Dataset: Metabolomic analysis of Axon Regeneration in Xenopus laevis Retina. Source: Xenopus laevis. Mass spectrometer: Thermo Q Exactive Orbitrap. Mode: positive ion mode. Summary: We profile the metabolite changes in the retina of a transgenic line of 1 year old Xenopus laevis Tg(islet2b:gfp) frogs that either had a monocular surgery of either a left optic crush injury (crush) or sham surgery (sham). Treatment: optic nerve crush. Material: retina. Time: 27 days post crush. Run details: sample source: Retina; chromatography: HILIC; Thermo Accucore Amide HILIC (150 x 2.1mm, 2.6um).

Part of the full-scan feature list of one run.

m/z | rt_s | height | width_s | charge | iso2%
495.0890 | 29 | 6.6e5 | 4 | - | -
641.3645 | 29 | 6.6e5 | 4 | 1 | -
571.2994 | 29 | 6.5e5 | 5 | 1 | 31
127.1228 | 29 | 6.5e5 | 5 | - | -
296.2424 | 29 | 6.5e5 | 4 | - | -
342.1009 | 29 | 6.4e5 | 5 | - | -
233.0780 | 29 | 6.3e5 | 5 | - | -
95.0607 | 29 | 6.3e5 | 4 | - | -
472.3620 | 29 | 6.3e5 | 4 | 1 | -
506.3232 | 29 | 6.3e5 | 5 | 1 | 33
537.3383 | 29 | 6.3e5 | 4 | 1 | -
302.2835 | 29 | 6.2e5 | 5 | - | -
520.3314 | 29 | 6.1e5 | 4 | 1 | -
708.4873 | 29 | 6.0e5 | 4 | 1 | -
255.1559 | 29 | 5.9e5 | 4 | - | -
141.1383 | 29 | 5.9e5 | 5 | - | -
114.1278 | 29 | 5.9e5 | 4 | - | -
405.0522 | 29 | 5.8e5 | 5 | 1 | 25
87.0921 | 29 | 5.7e5 | 4 | - | -
509.2860 | 29 | 5.7e5 | 5 | 1 | -
338.2598 | 29 | 5.7e5 | 4 | 1 | -
685.3906 | 29 | 5.6e5 | 5 | - | -
437.2346 | 29 | 5.6e5 | 4 | 1 | -
543.2471 | 29 | 5.5e5 | 5 | 1 | 52
366.2911 | 29 | 5.5e5 | 4 | - | -
330.3145 | 29 | 5.4e5 | 5 | - | -
91.0545 | 29 | 5.3e5 | 4 | - | -
497.2344 | 29 | 5.3e5 | 4 | - | -
277.0770 | 29 | 5.3e5 | 4 | - | -
336.2733 | 29 | 5.2e5 | 4 | - | -
719.3512 | 29 | 5.2e5 | 5 | - | -
254.2835 | 29 | 5.1e5 | 5 | - | -
372.2581 | 29 | 5.1e5 | 5 | 1 | -
251.1846 | 29 | 5.1e5 | 5 | - | -
675.3255 | 29 | 5.1e5 | 5 | 1 | 42
348.3250 | 29 | 5.1e5 | 5 | - | -
581.3644 | 29 | 5.0e5 | 5 | 1 | -
374.3406 | 29 | 5.0e5 | 5 | - | -
312.3616 | 29 | 5.0e5 | 5 | - | -
250.2006 | 29 | 4.9e5 | 5 | - | -
425.2859 | 29 | 4.9e5 | 5 | - | -
268.2110 | 29 | 4.8e5 | 4 | - | -
270.3147 | 29 | 4.8e5 | 5 | - | -
129.1385 | 29 | 4.7e5 | 5 | - | -
313.3203 | 29 | 4.5e5 | 5 | - | -
434.2655 | 29 | 4.4e5 | 5 | - | -
742.4480 | 29 | 4.4e5 | 4 | 1 | 18
428.3359 | 29 | 4.3e5 | 5 | 1 | -
193.1809 | 29 | 4.2e5 | 5 | - | -
416.2841 | 29 | 4.2e5 | 5 | - | -
405.2600 | 29 | 4.1e5 | 5 | - | -
516.3882 | 29 | 4.1e5 | 4 | 1 | -
123.0790 | 29 | 4.0e5 | 4 | - | -
301.0743 | 29 | 4.0e5 | 5 | - | -
100.1123 | 29 | 3.9e5 | 5 | - | -
280.2992 | 29 | 3.9e5 | 7 | - | -
258.2783 | 29 | 3.8e5 | 5 | - | -
155.1539 | 29 | 3.8e5 | 7 | - | -
239.1483 | 29 | 3.7e5 | 5 | - | -
465.2601 | 29 | 3.7e5 | 5 | - | -
786.4745 | 29 | 3.6e5 | 5 | - | -
350.1658 | 29 | 3.6e5 | 5 | - | -
391.1924 | 29 | 3.6e5 | 5 | - | -
615.3253 | 29 | 3.6e5 | 4 | - | -
71.0820 | 29 | 3.6e5 | 4 | - | -
115.1230 | 29 | 3.6e5 | 4 | - | -
206.1018 | 29 | 3.6e5 | 4 | - | -
228.2316 | 29 | 3.5e5 | 5 | - | -
462.2967 | 29 | 3.5e5 | 4 | - | -
158.1536 | 29 | 3.5e5 | 5 | - | -
317.0484 | 29 | 3.5e5 | 5 | - | -
659.3510 | 29 | 3.5e5 | 5 | - | -
499.2210 | 29 | 3.5e5 | 5 | - | -
481.2607 | 29 | 3.4e5 | 4 | - | -
479.0945 | 29 | 3.3e5 | 4 | - | -
285.2893 | 29 | 3.3e5 | 5 | - | -
388.3926 | 29 | 3.2e5 | 7 | - | -
347.1297 | 29 | 3.2e5 | 4 | - | -
400.3047 | 29 | 3.2e5 | 4 | - | -
380.2128 | 29 | 3.2e5 | 5 | - | -
174.1485 | 29 | 3.2e5 | 7 | - | -
116.1434 | 29 | 3.2e5 | 5 | - | -
557.1777 | 29 | 3.2e5 | 5 | - | -
338.1408 | 29 | 3.1e5 | 4 | - | -
340.3201 | 29 | 3.1e5 | 5 | - | -
183.1619 | 29 | 3.1e5 | 5 | - | -
625.3909 | 29 | 3.1e5 | 5 | - | -
186.1848 | 29 | 3.0e5 | 5 | - | -
550.3489 | 29 | 3.0e5 | 5 | - | -
439.2209 | 29 | 2.9e5 | 5 | - | -
122.0964 | 29 | 2.9e5 | 6 | - | -
200.2004 | 29 | 2.9e5 | 5 | - | -
368.3509 | 29 | 2.9e5 | 7 | - | -
271.1509 | 29 | 2.9e5 | 7 | - | -
752.5135 | 29 | 2.9e5 | 5 | - | -
299.3051 | 29 | 2.9e5 | 5 | - | -
511.0842 | 29 | 2.8e5 | 5 | - | -
97.0763 | 29 | 2.8e5 | 5 | - | -
329.1923 | 29 | 2.8e5 | 8 | - | -
172.1692 | 29 | 2.8e5 | 5 | - | -
165.1383 | 29 | 2.7e5 | 5 | - | -
541.2606 | 29 | 2.7e5 | 3 | - | -
763.3773 | 29 | 2.7e5 | 5 | - | -
551.3529 | 29 | 2.7e5 | 7 | - | -
188.1641 | 29 | 2.7e5 | 5 | - | -
729.4164 | 29 | 2.7e5 | 5 | - | -
202.1796 | 29 | 2.6e5 | 5 | - | -
350.3255 | 29 | 2.6e5 | 5 | - | -
560.4142 | 29 | 2.6e5 | 6 | 1 | -
276.2680 | 29 | 2.6e5 | 3 | - | -
773.4424 | 29 | 2.6e5 | 5 | - | -
174.1848 | 29 | 2.5e5 | 3 | - | -
106.0653 | 29 | 2.5e5 | 5 | - | -
121.9743 | 29 | 2.4e5 | 7 | - | -
703.3775 | 29 | 2.4e5 | 5 | - | -
141.1019 | 29 | 2.4e5 | 8 | - | -
74.0718 | 29 | 2.4e5 | 6 | - | -
753.5174 | 29 | 2.3e5 | 7 | - | -
594.3750 | 29 | 2.3e5 | 4 | - | -
214.2159 | 29 | 2.3e5 | 8 | - | -
272.2939 | 29 | 2.3e5 | 5 | - | -
108.0809 | 29 | 2.3e5 | 6 | - | -
669.4164 | 29 | 2.2e5 | 5 | - | -
303.1406 | 29 | 2.2e5 | 3 | - | -
222.1695 | 29 | 2.2e5 | 6 | - | -
205.1906 | 29 | 2.2e5 | 7 | - | -
134.0962 | 29 | 2.2e5 | 10 | - | -
414.3355 | 29 | 2.2e5 | 5 | - | -
474.2904 | 29 | 2.1e5 | 5 | - | -
280.1900 | 29 | 2.1e5 | 5 | - | -
242.2472 | 29 | 2.1e5 | 7 | - | -
97.0399 | 29 | 2.1e5 | 5 | - | -
389.2497 | 29 | 2.1e5 | 5 | - | -
210.1330 | 29 | 2.1e5 | 7 | - | -
460.2748 | 29 | 2.1e5 | 5 | - | -
121.0162 | 29 | 2.0e5 | 5 | - | -
373.2187 | 29 | 2.0e5 | 7 | - | -
263.0882 | 36 | 2.2e6 | 5 | 1 | -
360.3613 | 36 | 2.2e6 | 4 | 1 | 4
87.0921 | 36 | 2.1e6 | 4 | - | -
300.3252 | 36 | 1.9e6 | 4 | 1 | -
282.3147 | 36 | 1.9e6 | 4 | 1 | 24
324.1502 | 36 | 1.8e6 | 5 | 1 | -
233.2006 | 36 | 1.6e6 | 4 | 1 | -
318.2913 | 36 | 1.5e6 | 4 | 1 | 22
532.3829 | 36 | 1.4e6 | 4 | - | -
576.4089 | 36 | 1.4e6 | 4 | 1 | -
610.3699 | 36 | 1.3e6 | 4 | 1 | 22
305.1562 | 36 | 1.2e6 | 5 | - | -
566.3438 | 36 | 1.1e6 | 4 | 1 | -
273.1664 | 36 | 1.0e6 | 5 | 1 | -
620.4351 | 36 | 9.5e5 | 4 | 1 | 17
654.3959 | 36 | 9.3e5 | 4 | 1 | 40
346.3094 | 36 | 8.7e5 | 4 | 1 | -
337.1454 | 36 | 8.7e5 | 6 | - | -
488.3569 | 36 | 8.7e5 | 4 | - | -
349.1822 | 36 | 8.3e5 | 4 | 1 | -
261.1302 | 36 | 8.2e5 | 5 | - | -
277.1133 | 36 | 7.8e5 | 6 | - | -
698.4219 | 36 | 7.7e5 | 4 | 1 | 21
493.3122 | 36 | 7.5e5 | 4 | 1 | -
409.1823 | 36 | 7.5e5 | 4 | 1 | -
118.1226 | 36 | 7.4e5 | 5 | - | -
675.3254 | 36 | 7.2e5 | 4 | 1 | -
371.0912 | 36 | 7.1e5 | 4 | 1 | -
631.2991 | 36 | 7.1e5 | 4 | 1 | 29
597.3382 | 36 | 7.0e5 | 4 | 1 | -
641.3641 | 36 | 6.9e5 | 4 | 1 | -
553.3122 | 36 | 6.8e5 | 4 | 1 | -
587.2730 | 36 | 6.7e5 | 4 | 1 | 33
393.2082 | 36 | 6.5e5 | 4 | - | -
125.1072 | 36 | 6.3e5 | 6 | - | -
331.2081 | 36 | 6.2e5 | 5 | 1 | -
326.3771 | 36 | 6.2e5 | 4 | - | -
664.4611 | 36 | 6.0e5 | 4 | 1 | -
444.3305 | 36 | 6.0e5 | 4 | - | -
537.3382 | 36 | 6.0e5 | 4 | 1 | -
318.2782 | 36 | 5.9e5 | 4 | - | -
527.2732 | 36 | 5.9e5 | 4 | - | -
228.2680 | 36 | 5.6e5 | 5 | - | -
509.2860 | 36 | 5.4e5 | 4 | 1 | -
719.3514 | 36 | 5.3e5 | 4 | 1 | -
95.0607 | 36 | 5.2e5 | 4 | - | -
115.1230 | 36 | 5.0e5 | 4 | - | -
132.1018 | 36 | 4.9e5 | 6 | - | -
279.0832 | 36 | 4.8e5 | 4 | - | -
69.0453 | 36 | 4.7e5 | 5 | - | -
483.2471 | 36 | 4.6e5 | 4 | - | -
478.2918 | 36 | 4.5e5 | 4 | 1 | -
121.0162 | 36 | 4.5e5 | 4 | - | -
685.3904 | 36 | 4.5e5 | 4 | 1 | -
312.2888 | 36 | 4.3e5 | 4 | - | -
203.1750 | 36 | 4.3e5 | 5 | - | -
313.1976 | 36 | 4.3e5 | 6 | - | -
453.2085 | 36 | 4.2e5 | 4 | - | -
581.3643 | 36 | 4.1e5 | 4 | 1 | -
296.2940 | 36 | 4.1e5 | 4 | - | -
155.1441 | 36 | 4.0e5 | 6 | - | -
615.3255 | 36 | 4.0e5 | 4 | 1 | 31
368.4242 | 36 | 4.0e5 | 4 | - | -
